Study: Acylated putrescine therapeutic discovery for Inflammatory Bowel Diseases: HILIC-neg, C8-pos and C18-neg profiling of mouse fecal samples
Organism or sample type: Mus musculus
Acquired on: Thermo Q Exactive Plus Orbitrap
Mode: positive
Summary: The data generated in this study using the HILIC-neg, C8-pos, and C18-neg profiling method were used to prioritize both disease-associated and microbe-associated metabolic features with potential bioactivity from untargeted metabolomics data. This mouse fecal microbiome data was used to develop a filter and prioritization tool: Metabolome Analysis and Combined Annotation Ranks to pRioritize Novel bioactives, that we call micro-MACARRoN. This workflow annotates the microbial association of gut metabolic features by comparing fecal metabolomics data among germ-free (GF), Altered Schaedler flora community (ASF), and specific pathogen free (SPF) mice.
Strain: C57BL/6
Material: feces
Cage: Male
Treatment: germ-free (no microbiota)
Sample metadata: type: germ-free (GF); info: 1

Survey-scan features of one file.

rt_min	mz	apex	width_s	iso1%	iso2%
0.69	421.208	2.5e5	4	-	-
0.69	559.157	2.4e5	3	-	-
0.69	450.159	2.4e5	5	-	-
0.69	391.208	2.2e5	3	-	-
0.69	277.117	2.1e5	5	-	-
0.69	261.145	2.1e5	4	-	-
0.69	312.155	2.0e5	3	-	-
0.69	400.184	1.8e5	4	-	-
0.69	260.128	1.8e5	3	-	-
0.69	290.160	9.9e5	5	-	-
0.69	292.248	9.6e5	3	-	-
0.69	618.239	9.4e5	2	-	-
0.69	322.213	9.2e5	4	-	-
0.69	452.193	9.2e5	3	-	-
0.69	518.262	8.2e5	4	44	27
0.69	444.245	7.1e5	3	-	-
0.69	260.222	6.9e5	3	-	-
0.69	319.128	6.5e5	8	-	-
0.69	279.134	6.5e5	4	28	-
0.69	247.129	6.3e5	3	-	-
0.69	447.237	6.1e5	4	-	-
0.69	462.269	5.8e5	2	-	-
0.69	326.171	5.5e5	3	-	-
0.69	367.150	5.2e5	3	-	-
0.69	330.166	5.1e5	3	-	-
0.69	564.359	5.1e5	3	-	-
0.69	303.134	4.9e5	4	-	-
0.69	263.139	4.7e5	3	-	-
0.69	498.260	4.5e5	4	-	-
0.69	727.351	4.5e5	2	-	-
0.69	358.143	4.4e5	3	-	-
0.69	281.113	4.3e5	4	-	-
0.69	510.235	4.1e5	3	-	-
0.69	336.192	4.0e5	8	-	-
0.69	239.139	3.9e5	10	-	-
0.69	322.176	3.9e5	7	-	-
0.69	261.090	3.9e5	3	-	-
0.69	453.344	3.8e5	3	-	-
0.69	609.252	3.7e5	2	-	-
0.69	323.160	3.7e5	9	-	-
0.69	350.171	3.7e5	3	-	-
0.69	617.235	3.6e5	3	-	-
0.69	246.170	3.6e5	4	-	-
0.69	546.261	3.6e5	3	-	-
0.69	452.214	3.5e5	3	-	-
0.69	339.108	3.4e5	3	-	-
0.69	319.202	3.3e5	3	-	-
0.69	357.148	3.3e5	3	-	-
0.69	239.149	3.3e5	4	-	-
0.69	400.255	3.3e5	3	-	-
0.69	237.124	3.2e5	4	-	-
0.69	358.197	3.0e5	3	-	-
0.69	397.208	3.0e5	3	-	-
0.69	399.260	2.9e5	3	-	-
0.69	346.213	2.9e5	3	-	-
0.69	366.203	2.8e5	5	-	-
0.69	371.194	2.8e5	3	-	-
0.69	370.113	2.8e5	4	-	-
0.69	502.322	2.7e5	3	-	-
0.69	903.377	2.6e5	4	-	-
0.69	300.202	2.6e5	3	-	-
0.69	401.203	2.6e5	2	-	-
0.69	286.176	2.6e5	9	-	-
0.69	361.208	2.5e5	3	-	-
0.69	388.197	2.5e5	4	-	-
0.69	450.271	2.5e5	3	-	-
0.69	279.170	2.5e5	3	-	-
0.69	220.118	2.4e5	4	-	-
0.69	308.160	2.4e5	4	-	-
0.69	414.169	2.3e5	3	-	-
0.69	327.171	2.3e5	3	-	-
0.69	515.285	2.3e5	4	-	-
0.69	568.314	2.3e5	1	-	-
0.69	437.171	2.3e5	3	-	-
0.69	350.218	2.3e5	4	-	-
0.69	325.176	2.2e5	5	-	-
0.69	354.184	2.2e5	3	-	-
0.69	342.212	2.2e5	3	-	-
0.69	343.198	2.2e5	4	-	-
0.69	386.239	2.2e5	3	-	-
0.69	318.181	2.1e5	3	-	-
0.69	283.129	2.1e5	3	-	-
0.69	390.166	2.0e5	4	-	-
0.69	365.171	2.0e5	2	-	-
0.69	294.145	2.0e5	8	-	-
0.69	384.193	2.0e5	3	-	-
0.69	317.113	2.0e5	6	-	-
0.69	348.192	1.9e5	4	-	-
0.69	351.155	1.9e5	3	-	-
0.69	395.229	1.8e5	2	-	-
0.69	271.196	1.8e5	5	-	-
0.69	283.108	1.6e5	5	-	-
0.70	560.329	1.1e6	3	27	-
0.70	507.242	1.1e6	3	29	-
0.70	498.289	1.0e6	3	42	-
0.70	274.238	1.0e6	3	18	-
0.70	306.264	9.3e5	3	-	-
0.70	499.254	8.9e5	5	29	-
0.70	310.176	8.8e5	5	-	-
0.70	297.145	8.6e5	4	-	-
0.70	621.313	8.5e5	3	39	28
0.70	394.151	8.1e5	4	-	-
0.70	563.322	7.8e5	2	-	-
0.70	520.333	7.2e5	3	-	-
0.70	539.323	6.5e5	4	51	-
0.70	324.192	6.2e5	4	-	-
0.70	336.202	6.2e5	4	-	-
0.70	359.164	6.1e5	3	-	-
0.70	695.379	6.1e5	2	-	-
0.70	410.175	6.0e5	3	-	-
0.70	571.274	6.0e5	3	52	-
0.70	465.188	5.6e5	5	-	-
0.70	661.306	5.6e5	3	-	-
0.70	377.145	5.6e5	4	-	-
0.70	448.153	5.5e5	3	-	-
0.70	321.218	5.3e5	3	-	-
0.70	338.207	4.9e5	8	-	-
0.70	288.253	4.5e5	2	-	-
0.70	479.158	4.5e5	3	-	-
0.70	344.197	4.4e5	3	-	-
0.70	458.297	4.4e5	3	-	-
0.70	565.283	4.3e5	2	-	-
0.70	516.301	4.2e5	3	-	-
0.70	555.280	4.2e5	4	-	-
0.70	320.197	4.1e5	4	-	-
0.70	600.292	4.0e5	5	-	-
0.70	477.271	3.9e5	3	-	-
0.70	348.202	3.9e5	5	-	-
0.70	437.239	3.8e5	3	-	-
0.70	362.170	3.8e5	3	-	-
0.70	320.280	3.7e5	2	-	-
0.70	334.213	3.7e5	4	-	-
0.70	390.213	3.6e5	3	-	-
0.70	334.186	3.5e5	5	-	-
0.70	272.149	3.4e5	5	-	-
0.70	543.162	3.3e5	3	-	-
0.70	395.203	3.3e5	3	-	-
0.70	535.275	3.3e5	3	-	-
0.70	335.160	3.3e5	4	-	-
0.70	404.229	3.3e5	4	-	-
0.70	597.290	3.2e5	2	-	-
0.70	419.191	3.2e5	4	-	-
0.70	529.295	3.2e5	2	-	-
0.70	357.213	3.1e5	3	-	-
0.70	264.217	3.1e5	4	-	-
0.70	343.162	3.0e5	4	-	-
0.70	584.309	2.9e5	4	-	-
0.70	349.140	2.9e5	4	-	-
0.70	292.175	2.9e5	4	-	-
0.70	879.382	2.8e5	3	-	-
0.70	406.245	2.8e5	3	-	-
0.70	370.209	2.7e5	4	-	-
0.70	394.197	2.7e5	3	-	-
0.70	352.187	2.7e5	4	-	-
0.70	377.170	2.7e5	4	-	-
0.70	538.286	2.7e5	3	-	-
0.70	328.139	2.7e5	2	-	-
0.70	384.223	2.7e5	3	-	-
0.70	400.222	2.6e5	4	-	-
0.70	585.292	2.6e5	5	-	-
0.70	278.160	2.6e5	4	-	-
0.70	265.118	2.6e5	4	-	-
0.70	316.176	2.6e5	5	-	-
0.70	346.176	2.5e5	4	-	-
0.70	293.149	2.4e5	9	-	-
0.70	269.100	2.4e5	5	-	-
0.70	488.307	2.4e5	2	-	-
0.70	318.264	2.4e5	2	-	-
0.70	387.190	2.4e5	3	-	-
0.70	240.123	2.4e5	7	-	-
0.70	302.269	2.3e5	2	-	-
0.70	519.282	2.3e5	1	-	-
0.70	546.295	2.3e5	1	-	-
0.70	307.140	2.3e5	6	-	-
0.70	226.191	2.2e5	4	-	-
0.70	516.249	2.2e5	3	-	-
0.70	235.144	2.2e5	4	-	-
0.70	386.204	2.2e5	2	-	-
0.70	365.192	2.2e5	5	-	-
0.70	775.399	2.2e5	2	-	-
0.70	244.155	2.2e5	3	-	-
0.70	309.181	2.2e5	4	-	-
0.70	442.266	2.1e5	3	-	-
0.70	313.163	2.1e5	5	-	-
0.70	367.186	2.1e5	2	-	-
0.70	305.149	2.1e5	8	-	-
0.70	585.313	2.0e5	3	-	-
0.70	276.217	2.0e5	2	-	-
0.70	341.207	2.0e5	2	-	-
0.70	335.171	2.0e5	4	-	-
0.70	251.127	2.0e5	4	-	-
0.70	246.160	2.0e5	2	-	-
0.70	518.318	2.0e5	3	-	-
0.70	649.277	1.9e5	3	-	-
0.70	416.250	1.9e5	2	-	-
0.70	376.186	1.9e5	5	-	-
0.70	352.149	1.8e5	1	-	-
0.70	530.298	1.8e5	2	-	-
0.70	448.255	1.8e5	4	-	-
0.70	304.187	1.8e5	2	-	-
0.70	339.192	1.7e5	3	-	-
0.70	414.235	1.7e5	3	-	-
0.70	416.195	1.7e5	3	-	-
0.70	425.192	1.7e5	3	-	-
0.70	263.103	1.6e5	2	-	-
0.70	497.237	1.6e5	3	-	-
0.70	533.297	9.7e5	3	-	-
0.70	265.155	7.9e5	5	-	-
0.70	276.144	5.3e5	5	-	-
0.70	511.255	4.8e5	4	-	-
0.70	370.244	4.7e5	3	-	-
0.70	618.370	4.7e5	3	-	-
0.70	283.115	4.6e5	6	-	-
0.70	414.270	4.2e5	4	-	-
0.70	392.229	3.9e5	5	-	-
0.70	239.089	3.9e5	5	-	-
0.70	341.157	3.8e5	6	-	-
0.70	362.218	3.7e5	4	-	-
0.70	423.199	3.7e5	5	-	-
0.70	230.042	3.4e5	5	-	-
0.70	356.228	3.3e5	4	-	-
0.70	901.364	3.2e5	5	73	-
0.70	481.180	3.2e5	3	-	-
0.70	376.197	3.2e5	4	-	-
0.70	300.156	3.1e5	3	-	-
0.70	227.128	3.0e5	5	-	-
0.70	432.157	3.0e5	3	-	-
0.70	309.131	3.0e5	5	-	-
0.70	366.213	2.7e5	3	-	-
0.70	378.213	2.7e5	4	-	-
0.70	425.239	2.6e5	3	-	-
0.70	396.192	2.5e5	3	-	-
0.70	352.198	2.4e5	3	-	-
0.70	406.208	2.4e5	5	-	-
0.70	325.140	2.4e5	5	-	-
0.70	383.205	2.3e5	6	-	-
0.70	539.285	2.3e5	2	-	-
0.70	417.201	2.2e5	2	-	-
0.70	384.177	2.1e5	3	-	-
0.70	306.155	2.1e5	4	-	-
0.70	367.173	2.0e5	5	-	-
0.70	319.139	1.9e5	2	-	-
0.70	422.239	1.7e5	2	-	-
0.70	428.250	1.7e5	3	-	-
0.70	239.128	1.6e5	4	-	-
0.71	362.208	5.8e5	4	-	-
0.71	271.115	5.6e5	6	-	-
0.71	567.282	5.0e5	5	-	-
0.71	295.116	4.4e5	6	-	-
0.71	643.295	4.0e5	4	-	-
0.71	229.105	3.9e5	5	-	-
0.71	348.155	3.6e5	3	-	-
0.71	353.157	3.5e5	6	-	-
0.71	260.149	3.3e5	5	-	-
0.71	392.218	3.0e5	4	-	-
0.71	241.105	3.0e5	6	-	-
0.71	255.122	2.7e5	5	-	-
0.71	481.195	2.6e5	6	-	-
0.71	332.170	2.6e5	5	-	-
0.71	283.154	2.5e5	4	-	-
0.71	450.235	2.5e5	3	-	-
0.71	516.338	2.4e5	3	-	-
0.71	364.197	2.4e5	5	-	-
0.71	269.138	2.1e5	6	-	-
0.71	598.335	2.1e5	3	-	-
0.71	465.270	2.1e5	3	-	-
0.71	381.213	2.0e5	2	-	-
0.71	360.202	2.0e5	4	-	-
0.71	274.165	5.5e5	4	-	-
0.71	472.312	3.7e5	3	-	-
0.71	489.308	3.3e5	3	-	-
0.71	412.236	2.6e5	3	-	-
0.71	260.186	2.2e5	3	-	-
0.71	253.105	2.1e5	5	-	-
0.71	397.184	2.0e5	5	-	-
0.71	426.203	2.0e5	2	-	-
0.71	225.073	1.9e5	4	-	-
0.72	651.361	2.5e5	3	-	-
0.72	302.160	1.9e5	4	-	-
0.72	568.243	1.9e5	5	-	-
0.72	266.186	1.9e5	2	-	-
0.72	297.132	3.2e5	6	-	-
0.72	354.213	1.8e5	5	-	-
0.72	385.147	1.8e5	2	-	-
0.72	332.207	1.7e5	3	-	-
0.73	376.233	2.2e5	4	-	-
0.73	428.286	3.3e5	3	-	-
0.73	244.191	2.5e5	3	-	-
0.73	400.269	2.1e5	3	-	-
0.73	287.147	4.9e5	4	-	-
0.73	318.191	4.3e5	5	-	-
0.73	265.165	3.7e5	4	-	-
0.73	603.302	3.6e5	3	-	-
0.73	486.328	2.7e5	2	-	-
0.73	625.284	2.4e5	3	-	-
0.73	381.189	2.3e5	6	-	-
0.73	455.227	2.1e5	2	-	-
0.73	282.168	2.1e5	3	-	-
0.73	383.168	2.1e5	4	-	-
0.73	530.354	2.0e5	3	-	-
0.73	327.142	2.0e5	5	-	-
0.73	265.079	1.9e5	4	-	-
0.73	398.240	1.8e5	2	-	-
0.73	273.167	1.8e5	3	-	-
0.73	367.209	1.6e5	3	-	-
0.73	385.184	1.6e5	3	-	-
0.74	323.207	8.2e5	3	-	-
0.74	345.189	4.4e5	3	-	-
0.74	285.131	3.6e5	5	-	-
0.74	329.157	3.6e5	5	-	-
0.74	251.185	3.4e5	5	-	-
0.74	381.080	2.8e5	5	-	-
0.74	339.142	2.6e5	6	-	-
0.74	325.163	1.7e5	3	-	-
0.74	355.173	1.6e5	3	-	-
0.74	340.233	3.9e5	3	-	-
0.74	238.141	3.7e5	2	-	-
0.74	225.110	2.9e5	6	-	-
0.74	267.120	2.8e5	5	-	-
0.74	254.172	2.1e5	3	-	-
0.74	384.259	2.1e5	2	-	-
0.74	403.231	2.0e5	2	-	-
0.75	398.275	6.0e5	3	-	-
0.75	311.147	2.6e5	5	-	-
0.75	252.157	1.9e5	2	-	-
0.75	335.095	1.9e5	5	-	-
0.76	311.121	7.5e5	5	11	-
0.76	305.085	4.1e5	5	-	-
0.76	423.148	2.2e5	4	-	-
0.76	407.153	2.1e5	5	-	-
0.76	509.148	2.0e5	5	-	-
0.76	250.080	1.7e5	5	-	-
0.76	347.095	8.6e5	5	17	-
0.76	327.116	3.8e5	5	-	-
0.76	261.095	3.5e5	6	-	-
0.76	291.070	2.6e5	4	-	-
0.76	244.079	2.1e5	4	-	-
0.76	293.063	2.0e5	5	-	-
0.76	447.159	2.0e5	5	-	-
0.76	441.149	1.9e5	5	-	-
0.77	245.100	1.1e6	9	12	-
0.77	460.221	5.8e5	5	28	-
0.77	437.127	3.0e5	5	-	-
1.00	252.045	3.7e5	133	-	-
2.42	246.206	2.5e5	32	-	-
2.46	278.232	4.4e5	33	17	-
2.55	476.194	2.9e5	5	-	-
2.58	468.249	4.8e5	6	28	5
2.59	490.231	3.3e5	6	31	-
2.66	238.067	4.1e5	159	-	-
2.66	481.194	3.6e5	5	29	6
2.66	340.186	2.8e5	9	-	-
2.66	449.154	8.5e5	136	23	-
2.71	613.282	7.3e5	11	34	-
2.73	237.075	9.4e5	159	-	-
2.83	452.192	2.9e5	7	22	-
2.83	447.237	3.1e5	7	-	-
2.85	329.157	1.8e5	19	-	-
2.86	265.164	2.2e5	10	9	-
2.92	437.170	2.2e5	4	25	-
2.94	689.268	1.8e5	4	40	11
2.95	410.174	2.7e5	5	21	-
2.98	639.323	8.7e5	8	34	8
2.98	306.264	4.2e5	6	19	-
2.99	274.237	1.9e5	5	18	-
2.99	318.191	4.1e5	15	-	-
2.99	403.163	7.6e5	4	24	5
3.00	507.241	3.0e5	7	-	-
3.00	502.286	5.1e5	7	-	-
3.00	381.179	2.8e5	4	25	-
3.01	533.297	2.6e5	10	-	-
3.01	469.244	3.3e5	3	24	-
3.01	384.222	1.7e5	6	-	-
3.03	873.368	5.6e5	3	55	17
3.03	479.158	5.6e5	4	-	-
3.03	535.275	2.3e5	6	31	-
3.03	376.233	1.9e5	10	-	-
3.04	480.161	1.7e5	4	-	-
3.07	598.335	2.7e5	5	41	9
3.07	549.292	7.4e5	6	33	7
3.08	584.308	2.2e5	5	-	-
3.08	609.251	3.4e5	3	31	-
3.09	370.244	3.4e5	6	19	-
3.10	233.078	2.8e5	6	12	-
3.11	568.313	2.6e5	4	37	-
3.11	311.146	2.4e5	13	-	-
3.11	871.353	1.8e5	4	54	-
3.11	511.255	7.2e5	4	27	-
3.11	901.363	4.2e5	4	53	-
3.12	510.235	1.9e5	5	21	-
3.12	455.217	2.2e5	3	26	-
3.12	477.200	1.8e5	3	32	-
3.13	272.089	2.9e5	4	14	-
3.15	414.270	4.6e5	6	21	-
3.15	621.313	4.2e5	6	38	8
3.15	348.201	1.8e5	13	-	-
3.15	304.175	1.7e5	9	-	-
3.15	339.141	6.5e5	7	17	-
3.15	392.228	3.8e5	7	20	-
3.17	397.183	3.2e5	7	-	-
